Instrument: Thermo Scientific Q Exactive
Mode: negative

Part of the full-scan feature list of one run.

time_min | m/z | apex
1.15 | 437.240 | 6.4e5
1.15 | 298.047 | 5.2e5
1.16 | 365.246 | 3.7e6
1.16 | 314.078 | 2.6e6
1.16 | 91.022 | 2.4e6
1.16 | 447.064 | 1.7e6
1.16 | 339.200 | 1.5e6
1.16 | 293.179 | 1.0e6
1.16 | 417.597 | 8.7e5
1.16 | 392.266 | 7.2e5
1.16 | 461.348 | 5.8e5
1.16 | 307.195 | 5.4e5
1.17 | 265.148 | 3.7e6
1.17 | 389.539 | 1.8e6
1.17 | 375.249 | 5.5e5
1.17 | 427.287 | 5.2e5
1.17 | 309.174 | 5.0e5
1.17 | 415.307 | 4.8e5
1.17 | 868.607 | 4.8e5
1.17 | 413.272 | 3.5e5
1.18 | 389.291 | 2.6e8
1.18 | 667.532 | 9.6e6
1.18 | 695.564 | 5.8e6
1.18 | 325.184 | 3.1e6
1.18 | 666.536 | 2.5e6
1.18 | 433.317 | 2.0e6
1.18 | 389.046 | 2.0e6
1.18 | 694.568 | 1.5e6
1.18 | 431.301 | 1.3e6
1.18 | 417.050 | 1.0e6
1.18 | 359.048 | 1.0e6
1.18 | 491.359 | 9.1e5
1.18 | 319.231 | 8.7e5
1.18 | 371.066 | 8.4e5
1.18 | 724.598 | 4.9e5
1.18 | 250.145 | 3.7e5
1.18 | 866.592 | 3.5e5
1.19 | 311.169 | 4.1e6
1.19 | 297.047 | 2.6e6
1.19 | 463.328 | 2.6e6
1.19 | 375.276 | 1.4e6
1.19 | 433.012 | 4.0e5
1.19 | 299.044 | 3.5e5
1.20 | 291.200 | 1.0e7
1.20 | 305.216 | 4.1e6
1.20 | 473.218 | 3.5e6
1.20 | 373.045 | 3.2e6
1.20 | 840.576 | 1.8e6
1.20 | 389.535 | 1.6e6
1.20 | 297.153 | 1.4e6
1.20 | 361.260 | 1.4e6
1.20 | 417.593 | 8.6e5
1.20 | 816.576 | 8.1e5
1.20 | 445.199 | 5.2e5
1.20 | 864.576 | 4.8e5
1.20 | 233.155 | 3.9e5
1.20 | 738.508 | 3.4e5
1.21 | 277.184 | 1.5e7
1.21 | 315.137 | 3.6e6
1.21 | 374.245 | 2.5e6
1.21 | 434.266 | 2.4e6
1.21 | 403.270 | 1.1e6
1.21 | 311.296 | 9.2e5
1.21 | 361.188 | 5.6e5
1.22 | 283.264 | 7.4e7
1.22 | 613.541 | 6.7e6
1.22 | 327.233 | 5.7e6
1.22 | 329.249 | 2.5e6
1.22 | 641.573 | 2.1e6
1.22 | 331.264 | 1.3e6
1.22 | 365.267 | 1.3e6
1.22 | 307.264 | 8.6e5
1.22 | 390.049 | 3.7e5
1.22 | 343.286 | 3.3e5
1.23 | 255.233 | 5.5e7
1.23 | 303.233 | 1.3e7
1.23 | 279.233 | 9.1e6
1.23 | 281.249 | 8.5e6
1.23 | 585.510 | 4.2e6
1.23 | 301.217 | 1.3e6
1.23 | 337.236 | 1.2e6
1.23 | 305.249 | 9.9e5
1.23 | 269.249 | 7.5e5
1.23 | 611.526 | 4.8e5
1.23 | 609.510 | 3.8e5
1.23 | 633.510 | 3.6e5
1.24 | 299.026 | 2.7e6
1.24 | 322.185 | 1.4e6
1.24 | 299.259 | 1.1e6
1.24 | 305.179 | 9.3e5
1.24 | 554.346 | 7.0e5
1.24 | 301.016 | 6.3e5
1.24 | 582.378 | 5.7e5
1.24 | 253.217 | 4.6e5
1.24 | 300.026 | 4.5e5
1.24 | 227.202 | 4.4e5
1.24 | 315.254 | 4.4e5
1.24 | 602.346 | 4.2e5
1.24 | 241.039 | 4.0e5
1.24 | 241.217 | 4.0e5
1.24 | 321.210 | 3.5e5
1.24 | 297.243 | 2.3e6
1.24 | 282.153 | 1.0e6
1.24 | 269.212 | 9.8e5
1.24 | 225.008 | 9.2e5
1.24 | 271.228 | 7.9e5
1.24 | 307.195 | 7.6e5
1.24 | 299.202 | 4.6e5
1.24 | 329.191 | 3.9e5
1.24 | 258.153 | 3.9e5
1.24 | 451.214 | 3.6e5
1.24 | 375.035 | 3.6e5
1.25 | 293.176 | 2.3e6
1.25 | 155.002 | 1.7e6
1.25 | 244.138 | 1.6e6
1.25 | 242.176 | 7.7e5
1.25 | 242.122 | 7.0e5
1.25 | 234.976 | 6.2e5
1.25 | 301.166 | 5.6e5
1.25 | 174.992 | 4.7e5
1.25 | 273.134 | 4.4e5
1.25 | 217.108 | 4.4e5
1.25 | 213.150 | 4.0e5
1.25 | 138.988 | 3.4e5
1.26 | 259.119 | 1.2e6
1.26 | 140.963 | 8.9e5
1.26 | 243.124 | 5.1e5
1.26 | 291.145 | 4.2e5
1.26 | 245.103 | 3.7e5
1.26 | 317.161 | 3.5e5
1.27 | 289.129 | 3.4e5
1.28 | 125.900 | 1.1e6
1.29 | 141.017 | 7.1e7
1.29 | 83.025 | 5.9e6
1.29 | 123.902 | 2.5e6
1.29 | 105.990 | 1.2e6
1.29 | 277.129 | 6.4e5
1.29 | 155.874 | 5.4e5
1.29 | 105.017 | 4.3e5
1.29 | 92.975 | 4.1e5
1.29 | 175.061 | 4.0e5
1.29 | 127.897 | 4.0e5
1.29 | 159.939 | 3.4e5
1.30 | 217.003 | 7.5e6
1.30 | 134.047 | 1.8e6
1.30 | 87.009 | 1.3e6
1.30 | 160.935 | 8.6e5
1.30 | 125.899 | 8.1e5
1.30 | 299.006 | 7.0e5
1.30 | 215.092 | 6.9e5
1.30 | 187.098 | 6.5e5
1.30 | 127.001 | 5.4e5
1.30 | 146.908 | 5.4e5
1.30 | 305.023 | 4.6e5
1.30 | 117.056 | 4.5e5
1.30 | 147.947 | 4.5e5
1.30 | 231.087 | 4.3e5
1.30 | 137.025 | 3.8e5
1.30 | 179.038 | 3.8e5
1.30 | 97.066 | 3.7e5
1.30 | 129.019 | 3.5e5
1.31 | 223.020 | 1.9e6
1.31 | 158.939 | 1.0e6
1.31 | 146.966 | 7.6e5
1.31 | 177.077 | 5.9e5
1.31 | 203.092 | 3.5e5
1.32 | 145.051 | 1.2e6
1.32 | 217.976 | 8.2e5
1.32 | 99.926 | 5.6e5
1.32 | 78.919 | 5.5e5
1.32 | 248.998 | 5.3e5
1.32 | 165.019 | 4.9e5
1.32 | 233.103 | 4.5e5
1.32 | 143.916 | 4.2e5
1.32 | 161.082 | 3.8e5
1.32 | 157.051 | 3.5e5
1.32 | 173.045 | 3.3e5
1.33 | 201.025 | 2.3e6
1.33 | 80.917 | 6.4e5
1.33 | 201.077 | 4.2e5
1.33 | 127.040 | 3.7e5
1.34 | 159.066 | 9.6e5
1.34 | 141.071 | 7.5e5
1.35 | 119.035 | 1.0e6
1.35 | 141.070 | 8.6e5
1.35 | 103.040 | 8.4e5
1.35 | 98.025 | 3.8e5
1.36 | 140.964 | 7.5e5
1.37 | 98.949 | 4.2e5
1.38 | 144.045 | 4.3e5
1.39 | 167.837 | 8.9e5
1.40 | 365.246 | 8.9e6
1.40 | 393.278 | 7.0e6
1.40 | 410.222 | 3.3e5
1.41 | 172.842 | 1.2e6
1.41 | 174.839 | 1.1e6
1.41 | 198.808 | 6.5e5
1.42 | 197.808 | 2.9e7
1.42 | 195.811 | 2.4e7
1.42 | 199.805 | 1.4e7
1.42 | 96.970 | 2.0e6
1.42 | 172.991 | 1.6e6
1.42 | 169.834 | 9.2e5
1.42 | 154.869 | 4.9e5
1.42 | 176.837 | 3.9e5
1.42 | 157.863 | 3.8e5
1.43 | 153.869 | 4.1e6
1.43 | 132.868 | 2.7e6
1.43 | 155.866 | 2.5e6
1.43 | 193.816 | 1.4e6
1.43 | 136.863 | 7.0e5
1.43 | 196.811 | 5.4e5
1.43 | 171.832 | 3.8e5
1.44 | 134.895 | 1.3e7
1.44 | 160.842 | 5.1e6
1.44 | 136.892 | 4.1e6
1.44 | 135.895 | 1.6e6
1.44 | 164.836 | 1.5e6
1.44 | 138.020 | 1.1e6
1.44 | 132.900 | 7.7e5
1.45 | 164.839 | 1.3e6
1.45 | 167.837 | 1.1e6
1.45 | 98.967 | 8.0e5
1.45 | 192.959 | 4.5e5
1.45 | 164.838 | 4.0e5
1.47 | 116.973 | 1.8e6
1.47 | 128.999 | 3.6e5
1.49 | 118.970 | 6.0e5
1.57 | 248.023 | 1.4e6
1.76 | 182.930 | 5.3e5
1.81 | 209.949 | 5.7e5
1.82 | 255.822 | 4.1e5
1.82 | 257.819 | 4.0e5
1.87 | 186.104 | 3.4e5
1.88 | 86.000 | 2.9e6
1.90 | 160.936 | 5.8e5
1.91 | 182.989 | 8.2e5
1.92 | 283.264 | 5.9e6
1.92 | 311.169 | 8.9e5
1.92 | 281.249 | 8.3e5
1.92 | 299.202 | 7.7e5
1.92 | 325.184 | 6.1e5
1.92 | 301.217 | 5.4e5
1.92 | 297.153 | 4.6e5
1.92 | 140.994 | 4.3e5
1.92 | 113.061 | 3.7e5
1.93 | 293.176 | 7.2e6
1.93 | 255.233 | 7.2e6
1.93 | 329.153 | 1.6e6
1.93 | 236.106 | 9.1e5
1.93 | 297.244 | 9.0e5
1.93 | 241.012 | 7.4e5
1.93 | 221.155 | 6.2e5
1.93 | 213.150 | 6.2e5
1.93 | 202.091 | 5.9e5
1.93 | 269.212 | 5.2e5
1.93 | 199.170 | 5.0e5
1.93 | 180.034 | 4.9e5
1.93 | 271.228 | 4.9e5
1.93 | 265.075 | 4.6e5
1.93 | 95.025 | 4.2e5
1.93 | 123.057 | 4.2e5
1.93 | 301.016 | 3.6e5
1.94 | 83.025 | 7.0e6
1.94 | 332.059 | 2.1e6
1.94 | 242.176 | 1.2e6
1.94 | 329.191 | 7.3e5
1.94 | 514.284 | 6.1e5
1.94 | 554.346 | 5.9e5
1.94 | 356.104 | 5.7e5
1.94 | 259.119 | 5.1e5
1.94 | 582.378 | 3.8e5
1.94 | 273.135 | 3.6e5
1.94 | 187.098 | 3.5e5
1.94 | 602.346 | 3.3e5
1.95 | 248.998 | 3.5e6
1.95 | 96.970 | 8.5e5
1.95 | 840.576 | 3.8e5
1.96 | 134.895 | 3.7e6
1.96 | 136.892 | 1.1e6
1.96 | 80.917 | 4.4e5
1.96 | 135.895 | 4.4e5
1.96 | 78.919 | 3.7e5
1.98 | 123.902 | 7.3e5
1.98 | 162.842 | 5.1e5
1.98 | 164.839 | 4.4e5
2.05 | 141.017 | 1.4e7
2.06 | 217.003 | 6.9e5
2.06 | 231.077 | 3.8e5
2.09 | 155.911 | 5.2e5
2.09 | 182.930 | 4.3e5
2.11 | 198.954 | 4.6e5
2.48 | 140.976 | 9.1e5
2.48 | 70.946 | 9.1e5
2.48 | 142.973 | 8.9e5
2.48 | 195.976 | 7.7e5
2.48 | 72.943 | 7.5e5
2.48 | 193.979 | 5.9e5
2.48 | 197.973 | 3.9e5
2.48 | 87.973 | 3.5e5
2.49 | 92.928 | 1.9e6
2.50 | 94.925 | 1.3e6
2.51 | 128.035 | 5.1e5
2.56 | 144.012 | 4.0e5
2.57 | 116.973 | 1.2e6
2.57 | 174.964 | 5.0e5
2.57 | 100.023 | 4.6e5
2.59 | 124.991 | 7.5e5
2.59 | 216.981 | 4.0e5
2.61 | 155.911 | 1.3e6
2.61 | 164.839 | 3.9e5
2.62 | 134.895 | 5.9e6
2.62 | 182.930 | 3.1e6
2.62 | 142.999 | 2.8e6
2.62 | 160.842 | 2.7e6
2.62 | 226.996 | 2.1e6
2.62 | 136.892 | 1.9e6
2.62 | 208.986 | 1.8e6
2.62 | 96.970 | 1.1e6
2.62 | 132.013 | 9.2e5
2.62 | 164.836 | 8.4e5
2.62 | 135.895 | 7.3e5
2.62 | 226.012 | 5.3e5
2.62 | 168.067 | 4.7e5
2.62 | 173.009 | 4.5e5
2.62 | 98.967 | 4.2e5
2.62 | 189.040 | 3.8e5
2.63 | 209.949 | 2.3e6
2.63 | 155.866 | 6.9e5
2.63 | 254.080 | 5.4e5
2.63 | 219.107 | 4.1e5
2.64 | 197.808 | 7.3e6
2.64 | 83.025 | 4.5e6
2.64 | 153.869 | 1.0e6
2.65 | 195.811 | 6.0e6
2.65 | 201.802 | 7.5e5
2.66 | 193.815 | 3.8e5
2.71 | 119.947 | 3.4e5
2.74 | 126.905 | 3.6e5
2.84 | 103.040 | 7.9e5
2.85 | 132.868 | 1.6e6
2.86 | 89.024 | 5.3e6
2.86 | 92.034 | 1.7e6
2.86 | 136.863 | 4.1e5
2.88 | 134.865 | 1.1e6
2.89 | 217.003 | 1.1e6
2.89 | 105.017 | 8.5e5
2.89 | 104.021 | 4.2e5
2.90 | 201.025 | 4.5e5
2.91 | 223.020 | 3.8e5
2.95 | 189.040 | 4.0e5
2.97 | 164.072 | 1.3e7
2.97 | 218.103 | 7.7e6
2.97 | 203.083 | 2.3e6
2.97 | 281.099 | 7.8e5
2.97 | 246.075 | 3.7e5
2.98 | 147.045 | 4.8e5
2.99 | 142.020 | 1.1e6
3.00 | 254.982 | 2.2e6
3.03 | 126.905 | 4.8e5
3.06 | 146.966 | 1.2e6
3.06 | 119.035 | 5.9e5
3.11 | 160.061 | 4.7e5
3.11 | 130.051 | 4.4e5
3.17 | 128.035 | 2.9e6
3.17 | 146.046 | 4.8e5
3.19 | 237.091 | 1.2e7
3.19 | 187.072 | 1.0e6
3.19 | 79.957 | 5.7e5
3.19 | 187.097 | 4.7e5
3.19 | 216.099 | 3.9e5
3.19 | 124.007 | 2.3e7
3.20 | 165.019 | 3.5e6
3.20 | 119.976 | 1.0e6
3.20 | 115.004 | 1.0e6
3.20 | 159.030 | 6.5e5
3.20 | 271.004 | 4.2e5
3.22 | 129.020 | 1.1e6
3.25 | 224.023 | 3.4e6
3.25 | 94.981 | 9.6e5
3.25 | 152.986 | 9.2e5
3.25 | 159.066 | 4.5e5
3.26 | 205.072 | 3.6e5
3.26 | 85.029 | 3.3e5
3.28 | 130.087 | 3.8e7
3.30 | 73.029 | 5.6e5
3.32 | 325.184 | 3.5e5
3.33 | 145.014 | 8.0e6
3.33 | 101.024 | 1.9e6
3.34 | 130.040 | 4.9e5
3.36 | 283.264 | 8.5e5
3.36 | 311.169 | 4.5e5
3.37 | 155.002 | 2.4e6
3.37 | 212.090 | 4.9e5
3.37 | 146.018 | 4.7e5
3.37 | 130.135 | 4.4e5
3.39 | 130.135 | 4.8e5
3.44 | 126.905 | 6.8e5
3.50 | 148.044 | 1.9e6
3.50 | 128.072 | 3.4e5
